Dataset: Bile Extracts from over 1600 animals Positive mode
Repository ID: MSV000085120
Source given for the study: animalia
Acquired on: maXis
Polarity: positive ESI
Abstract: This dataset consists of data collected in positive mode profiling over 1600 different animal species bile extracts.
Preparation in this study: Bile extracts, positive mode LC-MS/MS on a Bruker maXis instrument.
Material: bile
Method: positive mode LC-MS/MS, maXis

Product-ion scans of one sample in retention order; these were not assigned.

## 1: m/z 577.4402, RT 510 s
[121.101] 0.068
[135.116] 0.044
[179.143] 0.085
[209.113] 0.041
[277.175] 0.058
[277.215] 0.160
[281.138] 0.148
[283.226] 0.050
[285.239] 0.094
[293.179] 0.048
[293.211] 0.142
[311.253] 0.049
[321.207] 0.056
[349.230] 0.128
[350.237] 0.070
[574.411] 0.112
[575.426] 0.506
[577.440] 1.000

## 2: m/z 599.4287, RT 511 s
[283.223] 0.061
[283.261] 0.031
[289.175] 0.043
[291.185] 0.021
[311.265] 0.042
[311.299] 0.035
[312.322] 0.033
[313.330] 0.028
[317.159] 0.027
[317.208] 0.199
[318.200] 0.030
[340.360] 0.037
[349.228] 0.026
[373.233] 0.101
[374.237] 0.020
[596.591] 0.046
[597.407] 0.052
[599.429] 1.000

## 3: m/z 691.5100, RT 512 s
[184.073] 0.142
[185.073] 0.012
[209.117] 0.012
[367.243] 0.027
[381.257] 0.106
[382.259] 0.023
[393.258] 0.009
[409.292] 0.030
[423.251] 0.015
[423.273] 0.019
[437.285] 0.050
[438.292] 0.017
[465.322] 0.014
[591.422] 0.013
[661.503] 0.012
[688.483] 0.027
[689.492] 0.134
[691.510] 1.000

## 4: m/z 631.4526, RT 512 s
[283.225] 0.018
[301.213] 0.015
[313.274] 0.011
[321.203] 0.029
[349.233] 0.163
[350.239] 0.035
[351.248] 0.013
[377.229] 0.014
[377.253] 0.012
[405.257] 0.077
[406.254] 0.013
[477.318] 0.046
[531.363] 0.017
[565.413] 0.018
[601.444] 0.023
[628.463] 0.023
[629.457] 0.084
[631.452] 1.000

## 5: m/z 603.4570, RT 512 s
[195.099] 0.021
[249.148] 0.024
[285.233] 0.018
[285.250] 0.020
[293.209] 0.054
[311.261] 0.026
[313.277] 0.018
[317.210] 0.032
[321.203] 0.051
[321.238] 0.028
[349.233] 0.079
[350.235] 0.021
[377.270] 0.037
[451.304] 0.032
[600.426] 0.137
[601.342] 0.032
[601.435] 0.216
[603.459] 1.000

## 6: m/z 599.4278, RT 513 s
[261.144] 0.038
[283.226] 0.020
[283.264] 0.038
[289.163] 0.035
[293.205] 0.025
[311.261] 0.037
[311.295] 0.022
[312.324] 0.040
[317.208] 0.206
[318.212] 0.035
[343.181] 0.030
[345.201] 0.027
[347.221] 0.024
[349.239] 0.044
[373.227] 0.064
[596.597] 0.035
[597.416] 0.043
[599.428] 1.000

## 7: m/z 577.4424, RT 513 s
[151.111] 0.039
[179.143] 0.053
[209.115] 0.082
[211.094] 0.044
[265.175] 0.075
[277.213] 0.082
[283.231] 0.038
[285.235] 0.057
[293.175] 0.049
[293.205] 0.080
[297.169] 0.038
[313.268] 0.063
[339.290] 0.040
[349.227] 0.090
[351.245] 0.056
[574.409] 0.072
[575.429] 0.575
[577.439] 1.000

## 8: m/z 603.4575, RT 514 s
[195.099] 0.017
[249.145] 0.030
[263.126] 0.017
[293.207] 0.073
[311.257] 0.031
[317.212] 0.021
[318.217] 0.018
[321.203] 0.029
[321.239] 0.020
[335.216] 0.019
[347.222] 0.021
[349.165] 0.018
[349.231] 0.142
[350.234] 0.044
[377.263] 0.035
[600.431] 0.119
[601.439] 0.202
[603.456] 1.000

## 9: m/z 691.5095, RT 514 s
[184.072] 0.153
[237.146] 0.010
[311.255] 0.016
[367.245] 0.012
[379.204] 0.011
[381.175] 0.010
[381.260] 0.093
[382.263] 0.011
[409.291] 0.024
[423.277] 0.011
[437.282] 0.050
[438.291] 0.014
[465.322] 0.015
[505.330] 0.011
[661.501] 0.011
[688.486] 0.030
[689.489] 0.142
[691.509] 1.000

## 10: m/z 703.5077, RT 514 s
[184.073] 0.271
[209.114] 0.049
[261.149] 0.058
[277.143] 0.034
[289.178] 0.052
[295.151] 0.035
[323.180] 0.077
[365.228] 0.095
[367.236] 0.035
[393.262] 0.050
[395.264] 0.030
[421.256] 0.052
[423.268] 0.048
[533.358] 0.053
[603.429] 0.047
[700.503] 0.063
[701.494] 0.310
[703.506] 1.000

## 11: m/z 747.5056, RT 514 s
[184.073] 0.623
[235.134] 0.127
[237.114] 0.151
[277.139] 0.105
[281.138] 0.094
[289.168] 0.082
[295.147] 0.099
[307.107] 0.078
[335.147] 0.118
[349.232] 0.092
[377.262] 0.147
[403.284] 0.174
[419.236] 0.103
[447.273] 0.098
[491.289] 0.086
[743.498] 0.112
[744.505] 0.290
[745.501] 1.000

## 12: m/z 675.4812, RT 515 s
[184.073] 0.438
[209.112] 0.107
[221.112] 0.115
[235.098] 0.062
[235.130] 0.086
[295.150] 0.165
[333.236] 0.054
[335.184] 0.059
[363.249] 0.099
[365.226] 0.102
[367.245] 0.065
[391.235] 0.050
[393.258] 0.066
[421.255] 0.076
[604.464] 0.079
[672.489] 0.300
[673.476] 0.931
[675.483] 1.000

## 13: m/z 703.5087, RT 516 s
[184.072] 0.224
[209.115] 0.052
[261.146] 0.107
[289.177] 0.084
[295.148] 0.047
[323.183] 0.058
[349.235] 0.046
[365.228] 0.092
[367.245] 0.089
[393.258] 0.074
[395.273] 0.068
[423.266] 0.055
[533.378] 0.044
[603.423] 0.047
[633.457] 0.056
[700.486] 0.094
[701.488] 0.440
[703.505] 1.000

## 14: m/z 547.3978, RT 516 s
[105.072] 0.026
[135.116] 0.066
[153.054] 0.036
[209.077] 0.029
[223.127] 0.033
[225.116] 0.039
[237.151] 0.029
[263.161] 0.159
[264.160] 0.037
[265.177] 0.305
[266.152] 0.041
[266.183] 0.038
[283.226] 0.071
[293.181] 0.033
[321.202] 0.050
[545.385] 0.102
[545.468] 0.051
[547.393] 1.000

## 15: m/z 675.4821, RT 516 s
[184.073] 0.398
[209.111] 0.109
[221.116] 0.128
[235.132] 0.131
[264.131] 0.081
[295.155] 0.121
[335.216] 0.071
[339.285] 0.063
[363.213] 0.061
[363.241] 0.091
[365.226] 0.105
[367.245] 0.070
[391.237] 0.054
[421.247] 0.072
[604.468] 0.069
[672.484] 0.236
[673.486] 1.000
[675.486] 0.986

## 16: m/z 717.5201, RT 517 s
[184.070] 0.099
[349.234] 0.021
[381.258] 0.099
[382.260] 0.018
[403.215] 0.020
[405.231] 0.020
[407.243] 0.030
[409.262] 0.017
[433.258] 0.021
[437.266] 0.026
[437.298] 0.025
[491.298] 0.020
[647.490] 0.035
[714.419] 0.027
[714.462] 0.051
[714.498] 0.046
[715.506] 0.370
[717.523] 1.000

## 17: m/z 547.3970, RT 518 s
[95.090] 0.052
[121.103] 0.040
[177.166] 0.043
[192.089] 0.039
[203.178] 0.036
[211.138] 0.052
[221.113] 0.190
[225.108] 0.086
[235.117] 0.043
[263.153] 0.164
[265.175] 0.365
[266.176] 0.080
[283.190] 0.037
[283.225] 0.103
[285.227] 0.049
[545.366] 0.081
[545.419] 0.076
[547.397] 1.000

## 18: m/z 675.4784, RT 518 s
[184.074] 0.189
[235.132] 0.039
[295.147] 0.041
[335.219] 0.055
[336.224] 0.030
[363.213] 0.032
[363.250] 0.046
[365.225] 0.040
[367.248] 0.034
[391.241] 0.054
[545.390] 0.031
[563.391] 0.033
[672.488] 0.093
[673.499] 1.000
[675.481] 0.444

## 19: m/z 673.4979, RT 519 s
[184.071] 0.060
[209.112] 0.017
[235.131] 0.017
[319.223] 0.015
[335.215] 0.054
[363.250] 0.055
[364.253] 0.024
[391.244] 0.046
[419.259] 0.019
[419.286] 0.031
[545.376] 0.020
[563.393] 0.024
[603.461] 0.078
[604.466] 0.029
[670.474] 0.039
[671.357] 0.021
[671.477] 0.169
[673.499] 1.000

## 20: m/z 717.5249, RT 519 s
[184.072] 0.120
[209.112] 0.027
[313.271] 0.025
[335.220] 0.027
[345.237] 0.030
[349.204] 0.026
[381.259] 0.093
[393.256] 0.027
[433.215] 0.032
[437.236] 0.032
[437.283] 0.033
[647.410] 0.026
[647.487] 0.069
[648.500] 0.030
[714.500] 0.065
[715.336] 0.031
[715.503] 0.449
[717.523] 1.000

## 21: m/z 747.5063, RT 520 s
[184.072] 0.334
[193.120] 0.072
[209.114] 0.146
[235.124] 0.080
[237.104] 0.105
[309.127] 0.114
[375.228] 0.127
[377.264] 0.139
[421.240] 0.088
[433.286] 0.134
[465.252] 0.077
[661.462] 0.203
[679.514] 0.098
[743.468] 0.089
[743.519] 0.095
[744.522] 0.202
[745.521] 0.778
[747.513] 1.000

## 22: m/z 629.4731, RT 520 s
[265.143] 0.016
[293.174] 0.017
[301.211] 0.017
[311.257] 0.027
[313.269] 0.017
[319.221] 0.059
[321.202] 0.017
[347.221] 0.030
[349.235] 0.060
[350.232] 0.018
[373.234] 0.016
[375.249] 0.048
[376.252] 0.020
[377.264] 0.036
[477.315] 0.017
[626.443] 0.027
[627.461] 0.085
[629.472] 1.000

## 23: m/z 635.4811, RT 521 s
[209.078] 0.032
[323.218] 0.089
[325.196] 0.210
[339.282] 0.033
[351.251] 0.052
[353.263] 0.036
[379.232] 0.036
[381.227] 0.074
[407.264] 0.044
[531.358] 0.032
[545.383] 0.097
[546.377] 0.036
[632.458] 0.161
[633.467] 1.000
[635.482] 0.897

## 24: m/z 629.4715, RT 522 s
[209.113] 0.022
[283.228] 0.020
[301.206] 0.024
[311.259] 0.030
[319.222] 0.054
[331.218] 0.023
[347.229] 0.029
[349.232] 0.056
[350.236] 0.022
[375.207] 0.018
[375.244] 0.048
[377.264] 0.065
[403.278] 0.024
[405.264] 0.024
[545.371] 0.019
[626.441] 0.036
[627.448] 0.104
[629.471] 1.000

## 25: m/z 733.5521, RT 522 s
[184.073] 0.108
[209.081] 0.012
[339.283] 0.016
[349.222] 0.011
[395.274] 0.092
[396.277] 0.033
[407.238] 0.017
[419.274] 0.013
[451.304] 0.077
[452.307] 0.017
[561.378] 0.012
[562.425] 0.011
[701.496] 0.017
[703.544] 0.012
[729.506] 0.024
[730.502] 0.048
[731.525] 0.295
[733.553] 1.000

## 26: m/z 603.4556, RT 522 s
[291.190] 0.060
[293.165] 0.032
[319.220] 0.039
[349.232] 0.099
[350.238] 0.031
[377.270] 0.038
[600.430] 0.038
[601.440] 1.000
[603.454] 0.836

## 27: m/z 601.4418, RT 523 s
[261.152] 0.022
[263.167] 0.016
[285.238] 0.024
[291.187] 0.030
[313.276] 0.015
[317.205] 0.129
[318.210] 0.030
[319.220] 0.038
[345.239] 0.015
[347.219] 0.022
[349.231] 0.053
[373.233] 0.032
[374.239] 0.023
[375.236] 0.017
[375.256] 0.018
[599.376] 0.042
[599.429] 0.115
[601.443] 1.000

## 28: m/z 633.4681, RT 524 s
[135.121] 0.023
[195.100] 0.032
[277.215] 0.029
[313.271] 0.024
[325.197] 0.027
[349.235] 0.166
[351.234] 0.028
[377.266] 0.075
[405.258] 0.032
[477.311] 0.036
[533.382] 0.022
[545.363] 0.033
[601.436] 0.022
[603.468] 0.022
[630.468] 0.098
[631.359] 0.032
[631.459] 0.325
[633.468] 1.000

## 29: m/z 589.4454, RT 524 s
[121.099] 0.061
[147.116] 0.108
[173.121] 0.058
[209.118] 0.234
[261.214] 0.052
[263.163] 0.097
[277.207] 0.112
[291.184] 0.075
[299.264] 0.054
[307.197] 0.062
[349.219] 0.074
[363.249] 0.640
[364.222] 0.080
[364.257] 0.101
[365.255] 0.054
[587.338] 0.072
[587.419] 0.255
[589.440] 1.000

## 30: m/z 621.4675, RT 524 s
[269.932] 0.132
[323.187] 0.148
[323.217] 0.127
[379.245] 0.150
[393.967] 0.150
[413.971] 0.173
[415.972] 0.184
[455.979] 0.191
[475.991] 0.174
[477.993] 0.376
[505.344] 0.482
[506.354] 0.156
[540.005] 0.900
[558.019] 0.262
[618.464] 0.248
[619.405] 0.216
[619.457] 0.687
[621.465] 1.000

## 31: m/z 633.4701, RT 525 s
[285.239] 0.021
[323.216] 0.013
[349.234] 0.193
[350.236] 0.053
[351.248] 0.014
[377.272] 0.019
[379.238] 0.015
[405.261] 0.038
[406.265] 0.015
[479.335] 0.041
[480.336] 0.012
[603.445] 0.013
[604.454] 0.011
[630.474] 0.058
[631.351] 0.019
[631.454] 0.143
[631.478] 0.132
[633.468] 1.000

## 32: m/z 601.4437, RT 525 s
[249.149] 0.019
[261.146] 0.020
[263.160] 0.020
[265.175] 0.016
[277.138] 0.034
[285.243] 0.034
[291.196] 0.025
[293.204] 0.017
[311.264] 0.015
[317.205] 0.200
[318.211] 0.029
[319.221] 0.017
[349.235] 0.097
[373.232] 0.066
[374.234] 0.016
[599.373] 0.027
[599.427] 0.070
[601.443] 1.000

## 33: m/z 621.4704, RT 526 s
[211.056] 0.226
[309.203] 0.158
[379.244] 0.323
[393.961] 0.180
[413.980] 0.145
[415.969] 0.144
[455.983] 0.181
[475.994] 0.229
[477.987] 0.387
[491.336] 0.299
[505.323] 0.174
[505.356] 0.312
[519.369] 0.194
[540.008] 0.780
[558.019] 0.286
[618.474] 0.349
[619.469] 0.674
[621.473] 1.000

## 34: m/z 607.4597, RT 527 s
[107.087] 0.034
[151.111] 0.048
[179.138] 0.044
[209.117] 0.033
[269.174] 0.035
[277.217] 0.108
[283.225] 0.053
[285.248] 0.043
[305.247] 0.043
[311.259] 0.086
[313.272] 0.042
[321.241] 0.045
[349.225] 0.051
[351.247] 0.047
[377.259] 0.050
[604.460] 0.095
[605.472] 1.000
[607.460] 0.377

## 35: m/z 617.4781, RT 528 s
[109.102] 0.076
[221.114] 0.072
[236.240] 0.098
[319.223] 0.138
[323.211] 0.086
[347.223] 0.075
[361.230] 0.104
[363.220] 0.123
[363.255] 0.121
[375.254] 0.084
[377.272] 0.107
[491.342] 0.108
[519.362] 0.122
[533.321] 0.073
[533.384] 0.244
[603.455] 0.080
[615.465] 0.463
[617.473] 1.000

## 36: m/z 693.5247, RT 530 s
[184.073] 0.007
[209.114] 0.006
[313.273] 0.018
[381.261] 0.114
[382.262] 0.033
[409.286] 0.015
[415.239] 0.006
[437.275] 0.031
[438.289] 0.012
[465.315] 0.011
[507.367] 0.007
[593.436] 0.007
[627.442] 0.014
[663.505] 0.013
[690.504] 0.020
[691.360] 0.008
[691.507] 0.069
[693.525] 1.000

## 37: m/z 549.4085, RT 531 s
[109.091] 0.036
[137.136] 0.028
[147.119] 0.029
[159.124] 0.024
[175.146] 0.054
[177.137] 0.030
[217.189] 0.028
[225.109] 0.029
[265.093] 0.044
[265.176] 0.632
[266.179] 0.055
[285.240] 0.203
[286.246] 0.045
[307.182] 0.026
[308.226] 0.025
[547.405] 0.052
[547.454] 0.076
[549.408] 1.000

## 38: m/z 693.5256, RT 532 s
[235.125] 0.006
[309.159] 0.007
[313.273] 0.020
[314.280] 0.006
[379.246] 0.008
[381.259] 0.163
[382.262] 0.036
[409.285] 0.009
[437.284] 0.067
[438.282] 0.017
[465.314] 0.008
[507.358] 0.009
[593.427] 0.007
[627.467] 0.010
[663.509] 0.011
[690.507] 0.022
[691.505] 0.080
[693.525] 1.000

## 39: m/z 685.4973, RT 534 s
[184.076] 0.021
[337.276] 0.024
[349.229] 0.143
[351.238] 0.023
[363.250] 0.021
[405.256] 0.069
[433.286] 0.028
[531.309] 0.026
[531.371] 0.044
[532.370] 0.024
[615.472] 0.031
[617.455] 0.021
[619.494] 0.035
[655.510] 0.035
[682.505] 0.034
[683.359] 0.020
[683.483] 0.097
[685.499] 1.000

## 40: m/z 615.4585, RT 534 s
[109.100] 0.033
[209.114] 0.090
[249.153] 0.032
[277.143] 0.034
[299.258] 0.054
[303.189] 0.052
[313.278] 0.038
[317.206] 0.241
[318.213] 0.074
[349.238] 0.049
[361.220] 0.144
[362.247] 0.034
[363.233] 0.110
[373.242] 0.058
[389.257] 0.060
[391.281] 0.040
[613.428] 0.061
[615.457] 1.000

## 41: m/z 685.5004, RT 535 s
[184.066] 0.024
[349.232] 0.120
[350.233] 0.020
[377.272] 0.033
[401.233] 0.021
[405.256] 0.064
[406.250] 0.028
[433.240] 0.020
[531.353] 0.028
[531.383] 0.030
[557.413] 0.021
[615.471] 0.020
[619.485] 0.047
[655.495] 0.022
[682.476] 0.029
[682.519] 0.027
[683.491] 0.111
[685.499] 1.000

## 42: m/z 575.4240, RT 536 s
[109.102] 0.058
[169.117] 0.043
[235.130] 0.056
[263.148] 0.153
[264.169] 0.058
[265.178] 0.355
[266.180] 0.104
[285.240] 0.034
[291.176] 0.050
[311.254] 0.132
[312.260] 0.034
[313.270] 0.066
[320.221] 0.037
[321.199] 0.066
[347.224] 0.042
[573.401] 0.077
[573.443] 0.074
[575.429] 1.000

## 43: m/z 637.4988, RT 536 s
[209.075] 0.036
[313.273] 0.047
[322.209] 0.025
[323.215] 0.098
[325.228] 0.113
[351.251] 0.037
[353.268] 0.043
[379.246] 0.029
[381.248] 0.026
[407.272] 0.031
[505.346] 0.034
[519.357] 0.037
[533.375] 0.085
[547.401] 0.024
[634.477] 0.100
[635.331] 0.040
[635.484] 0.625
[637.501] 1.000

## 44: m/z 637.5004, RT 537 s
[209.074] 0.051
[211.053] 0.032
[313.273] 0.049
[323.215] 0.086
[325.223] 0.091
[326.241] 0.026
[351.249] 0.049
[353.225] 0.032
[353.265] 0.049
[379.256] 0.029
[381.251] 0.027
[519.361] 0.041
[533.374] 0.027
[617.482] 0.029
[633.480] 0.031
[634.464] 0.108
[635.482] 0.642
[637.498] 1.000

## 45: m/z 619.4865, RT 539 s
[149.137] 0.053
[299.259] 0.044
[307.221] 0.049
[321.243] 0.057
[349.232] 0.104
[351.254] 0.041
[363.239] 0.049
[377.266] 0.065
[415.974] 0.041
[455.979] 0.064
[475.994] 0.043
[477.994] 0.106
[540.006] 0.286
[558.019] 0.061
[616.452] 0.085
[617.307] 0.052
[617.476] 0.440
[619.485] 1.000

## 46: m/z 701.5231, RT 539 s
[184.071] 0.061
[295.153] 0.021
[335.213] 0.029
[339.286] 0.021
[349.207] 0.026
[361.228] 0.022
[363.253] 0.124
[391.244] 0.034
[419.269] 0.111
[612.423] 0.021
[630.485] 0.027
[631.487] 0.217
[632.492] 0.109
[633.478] 0.022
[633.510] 0.032
[698.478] 0.040
[699.503] 0.131
[701.529] 1.000

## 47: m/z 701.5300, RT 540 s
[184.068] 0.050
[235.130] 0.025
[293.138] 0.025
[321.163] 0.026
[335.216] 0.049
[363.248] 0.128
[391.239] 0.040
[393.263] 0.025
[419.272] 0.076
[420.266] 0.033
[599.384] 0.027
[611.434] 0.025
[631.398] 0.032
[631.495] 0.200
[632.497] 0.067
[698.493] 0.042
[699.520] 0.188
[701.531] 1.000

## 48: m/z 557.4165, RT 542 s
[139.114] 0.063
[209.107] 0.063
[235.082] 0.056
[275.166] 0.202
[277.163] 0.162
[293.212] 0.127
[303.133] 0.064
[303.196] 0.155
[305.205] 0.673
[313.276] 0.073
[331.168] 0.169
[331.222] 0.728
[332.226] 0.363
[333.238] 0.297
[334.250] 0.056
[335.233] 0.063
[359.257] 0.058
[557.416] 1.000

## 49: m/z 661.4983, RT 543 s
[235.131] 0.015
[325.235] 0.019
[349.234] 0.048
[350.240] 0.019
[351.249] 0.015
[377.266] 0.099
[378.266] 0.018
[379.250] 0.015
[405.257] 0.025
[433.285] 0.036
[434.291] 0.019
[507.358] 0.023
[561.419] 0.014
[573.409] 0.016
[631.485] 0.028
[658.512] 0.081
[659.486] 0.158
[661.499] 1.000

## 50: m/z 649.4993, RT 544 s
[211.057] 0.166
[319.221] 0.088
[337.236] 0.174
[339.249] 0.074
[349.231] 0.111
[351.239] 0.104
[407.275] 0.235
[408.283] 0.138
[463.332] 0.115
[521.379] 0.078
[533.379] 0.693
[534.379] 0.217
[547.385] 0.225
[561.409] 0.166
[631.494] 0.104
[646.505] 0.261
[647.482] 0.772
[649.492] 1.000

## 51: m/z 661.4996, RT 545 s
[209.079] 0.015
[223.098] 0.009
[349.233] 0.085
[350.238] 0.018
[351.247] 0.028
[377.266] 0.077
[378.264] 0.016
[405.258] 0.028
[407.267] 0.010
[433.291] 0.027
[507.365] 0.036
[508.370] 0.012
[561.420] 0.014
[631.479] 0.016
[632.496] 0.013
[658.502] 0.035
[659.481] 0.080
[661.500] 1.000

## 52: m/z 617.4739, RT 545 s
[209.114] 0.619
[210.117] 0.066
[237.143] 0.078
[263.152] 0.132
[264.164] 0.035
[291.195] 0.080
[305.207] 0.044
[319.220] 0.134
[335.198] 0.038
[349.233] 0.047
[361.243] 0.049
[363.248] 0.832
[364.247] 0.226
[375.245] 0.040
[391.281] 0.152
[392.286] 0.040
[615.451] 0.214
[617.472] 1.000

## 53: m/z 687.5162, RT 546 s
[311.259] 0.015
[349.228] 0.039
[351.240] 0.012
[363.246] 0.014
[377.263] 0.097
[378.268] 0.016
[403.232] 0.010
[407.277] 0.010
[419.278] 0.012
[433.290] 0.045
[434.297] 0.011
[533.386] 0.030
[534.376] 0.013
[587.432] 0.014
[657.503] 0.020
[684.520] 0.019
[685.504] 0.070
[687.516] 1.000

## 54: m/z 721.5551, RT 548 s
[379.229] 0.014
[381.260] 0.029
[393.265] 0.011
[395.272] 0.012
[407.283] 0.013
[409.291] 0.104
[410.283] 0.017
[465.315] 0.039
[466.324] 0.019
[655.490] 0.053
[656.484] 0.017
[657.507] 0.013
[661.463] 0.015
[691.514] 0.017
[718.549] 0.028
[719.367] 0.019
[719.529] 0.216
[721.556] 1.000

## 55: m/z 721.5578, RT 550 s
[135.114] 0.015
[184.067] 0.018
[235.128] 0.016
[313.278] 0.031
[337.203] 0.016
[381.250] 0.020
[409.290] 0.223
[410.298] 0.067
[465.244] 0.025
[465.317] 0.139
[466.323] 0.023
[547.398] 0.017
[585.452] 0.031
[655.497] 0.044
[717.512] 0.017
[718.531] 0.065
[719.537] 0.241
[721.557] 1.000

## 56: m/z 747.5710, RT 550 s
[184.071] 0.032
[265.175] 0.020
[311.254] 0.018
[381.230] 0.022
[409.284] 0.068
[410.294] 0.027
[463.267] 0.020
[465.323] 0.033
[491.295] 0.021
[503.326] 0.022
[505.343] 0.020
[717.521] 0.016
[743.513] 0.019
[744.520] 0.036
[744.559] 0.038
[745.381] 0.027
[745.526] 0.263
[747.571] 1.000

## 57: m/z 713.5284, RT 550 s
[313.268] 0.026
[349.234] 0.029
[361.263] 0.023
[375.243] 0.025
[377.265] 0.133
[378.263] 0.027
[379.278] 0.023
[433.275] 0.054
[559.400] 0.043
[577.448] 0.038
[613.447] 0.024
[643.499] 0.047
[645.509] 0.034
[710.490] 0.026
[711.397] 0.044
[711.463] 0.056
[711.511] 0.084
[713.532] 1.000

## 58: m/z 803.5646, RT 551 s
[147.115] 0.062
[158.963] 0.091
[195.102] 0.091
[226.955] 0.062
[295.146] 0.062
[350.245] 0.064
[501.308] 0.069
[547.338] 0.092
[547.402] 0.059
[575.356] 0.065
[601.429] 0.064
[602.465] 0.060
[715.500] 0.059
[799.518] 0.151
[799.606] 0.078
[800.579] 0.212
[801.570] 1.000
[803.567] 0.871

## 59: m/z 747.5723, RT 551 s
[184.071] 0.018
[339.288] 0.031
[379.244] 0.015
[409.288] 0.130
[410.300] 0.037
[461.290] 0.016
[463.273] 0.016
[465.313] 0.102
[466.325] 0.034
[505.365] 0.020
[519.329] 0.017
[743.534] 0.021
[744.459] 0.025
[744.505] 0.041
[744.545] 0.036
[745.448] 0.051
[745.524] 0.238
[747.570] 1.000

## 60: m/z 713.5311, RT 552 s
[223.122] 0.027
[349.202] 0.025
[349.240] 0.087
[377.230] 0.044
[377.264] 0.123
[378.268] 0.046
[405.258] 0.060
[406.258] 0.033
[433.296] 0.052
[559.410] 0.028
[577.437] 0.051
[578.458] 0.043
[613.464] 0.034
[645.502] 0.026
[683.533] 0.026
[710.528] 0.024
[711.470] 0.091
[713.530] 1.000

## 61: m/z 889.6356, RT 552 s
[226.952] 0.043
[309.170] 0.043
[505.322] 0.044
[549.370] 0.043
[607.381] 0.059
[633.470] 0.055
[647.469] 0.040
[687.498] 0.058
[785.559] 0.055
[787.566] 0.069
[885.550] 0.075
[885.610] 0.182
[886.509] 0.040
[886.640] 0.231
[887.451] 0.041
[887.624] 0.580
[887.655] 0.572
[889.637] 1.000

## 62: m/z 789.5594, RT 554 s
[158.965] 0.157
[184.073] 0.147
[225.104] 0.078
[226.952] 0.104
[251.120] 0.109
[323.157] 0.091
[323.220] 0.082
[419.283] 0.104
[519.365] 0.082
[543.366] 0.083
[585.445] 0.092
[721.535] 0.122
[721.579] 0.102
[722.548] 0.077
[770.532] 0.086
[785.534] 0.193
[786.552] 0.381
[787.556] 1.000

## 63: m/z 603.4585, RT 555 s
[209.108] 0.071
[265.176] 0.314
[266.186] 0.086
[293.170] 0.060
[293.206] 0.102
[313.269] 0.052
[321.237] 0.053
[339.293] 0.139
[347.215] 0.094
[349.211] 0.047
[349.230] 0.058
[363.256] 0.112
[533.412] 0.097
[534.405] 0.043
[601.445] 0.131
[601.478] 0.157
[601.522] 0.066
[603.460] 1.000

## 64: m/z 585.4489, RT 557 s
[133.117] 0.043
[135.104] 0.043
[232.190] 0.044
[305.196] 0.067
[329.193] 0.086
[331.224] 0.603
[331.270] 0.052
[332.175] 0.057
[332.217] 0.216
[333.237] 0.092
[359.255] 0.104
[359.289] 0.044
[360.259] 0.044
[361.254] 0.052
[393.917] 0.043
[583.447] 0.052
[585.450] 1.000

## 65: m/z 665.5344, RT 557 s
[209.077] 0.165
[209.117] 0.031
[313.279] 0.057
[325.225] 0.033
[349.236] 0.039
[350.234] 0.024
[351.252] 0.065
[353.268] 0.182
[407.263] 0.026
[409.291] 0.084
[435.282] 0.025
[533.363] 0.038
[533.431] 0.026
[662.403] 0.024
[662.499] 0.232
[663.412] 0.088
[663.515] 0.548
[665.531] 1.000

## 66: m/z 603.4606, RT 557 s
[95.088] 0.132
[109.099] 0.065
[181.048] 0.072
[209.120] 0.075
[221.101] 0.057
[262.213] 0.044
[265.176] 0.519
[266.172] 0.094
[291.192] 0.055
[293.212] 0.147
[313.272] 0.063
[339.289] 0.125
[347.213] 0.135
[349.244] 0.057
[533.410] 0.084
[535.430] 0.073
[601.442] 0.150
[603.458] 1.000

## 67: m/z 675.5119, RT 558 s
[155.029] 0.024
[184.065] 0.038
[195.101] 0.028
[327.290] 0.024
[349.232] 0.157
[350.237] 0.050
[377.269] 0.039
[405.261] 0.070
[421.259] 0.024
[433.297] 0.027
[521.376] 0.043
[543.417] 0.024
[587.430] 0.033
[605.480] 0.029
[672.498] 0.045
[673.384] 0.025
[673.480] 0.149
[675.511] 1.000

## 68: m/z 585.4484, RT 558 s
[125.101] 0.034
[138.086] 0.034
[144.983] 0.042
[157.103] 0.037
[209.109] 0.071
[277.176] 0.047
[306.208] 0.062
[307.214] 0.069
[331.220] 0.759
[332.227] 0.263
[333.201] 0.038
[333.236] 0.108
[359.255] 0.293
[360.219] 0.033
[360.264] 0.108
[361.268] 0.043
[585.447] 1.000

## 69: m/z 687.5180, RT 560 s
[209.079] 0.164
[329.243] 0.043
[339.289] 0.058
[347.248] 0.081
[349.230] 0.152
[353.264] 0.067
[375.246] 0.075
[377.260] 0.053
[379.255] 0.053
[403.283] 0.103
[405.262] 0.081
[461.280] 0.075
[533.370] 0.045
[619.471] 0.070
[684.525] 0.094
[685.328] 0.057
[685.523] 0.869
[687.508] 1.000

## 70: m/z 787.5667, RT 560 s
[184.072] 0.167
[225.114] 0.053
[291.168] 0.066
[293.199] 0.053
[349.236] 0.113
[419.279] 0.078
[505.309] 0.058
[517.350] 0.093
[519.352] 0.055
[545.372] 0.050
[559.368] 0.050
[586.449] 0.048
[613.472] 0.052
[685.496] 0.101
[783.541] 0.106
[784.557] 0.125
[785.555] 0.569
[787.571] 1.000

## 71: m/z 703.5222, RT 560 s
[184.069] 0.129
[211.103] 0.108
[349.224] 0.100
[363.248] 0.117
[377.264] 0.167
[419.272] 0.130
[447.285] 0.096
[475.284] 0.086
[477.319] 0.197
[535.427] 0.131
[613.433] 0.082
[632.486] 0.115
[633.480] 0.144
[633.510] 0.162
[634.508] 0.129
[635.513] 0.110
[701.378] 0.103
[701.513] 1.000

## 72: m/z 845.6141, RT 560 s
[158.964] 0.072
[184.074] 0.104
[226.951] 0.146
[323.227] 0.055
[531.362] 0.051
[551.359] 0.056
[587.361] 0.062
[591.356] 0.048
[601.462] 0.063
[605.404] 0.050
[743.538] 0.049
[841.564] 0.148
[841.615] 0.152
[841.697] 0.079
[842.590] 0.264
[842.703] 0.244
[843.600] 0.673
[845.607] 1.000

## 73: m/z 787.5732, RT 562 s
[184.071] 0.090
[239.088] 0.037
[267.106] 0.040
[349.233] 0.037
[491.324] 0.046
[535.352] 0.034
[559.333] 0.037
[559.370] 0.033
[561.388] 0.038
[586.435] 0.036
[613.481] 0.038
[615.456] 0.050
[685.506] 0.075
[686.500] 0.044
[783.576] 0.069
[784.559] 0.070
[785.559] 0.343
[787.566] 1.000

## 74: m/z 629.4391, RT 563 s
[119.074] 0.040
[205.115] 0.048
[209.082] 0.090
[221.107] 0.035
[277.156] 0.036
[291.193] 0.039
[317.208] 0.041
[319.225] 0.076
[347.224] 0.061
[348.257] 0.033
[349.217] 0.034
[560.505] 0.036
[561.295] 0.045
[561.445] 1.000
[562.359] 0.057
[562.452] 0.457
[563.442] 0.063
[627.496] 0.078
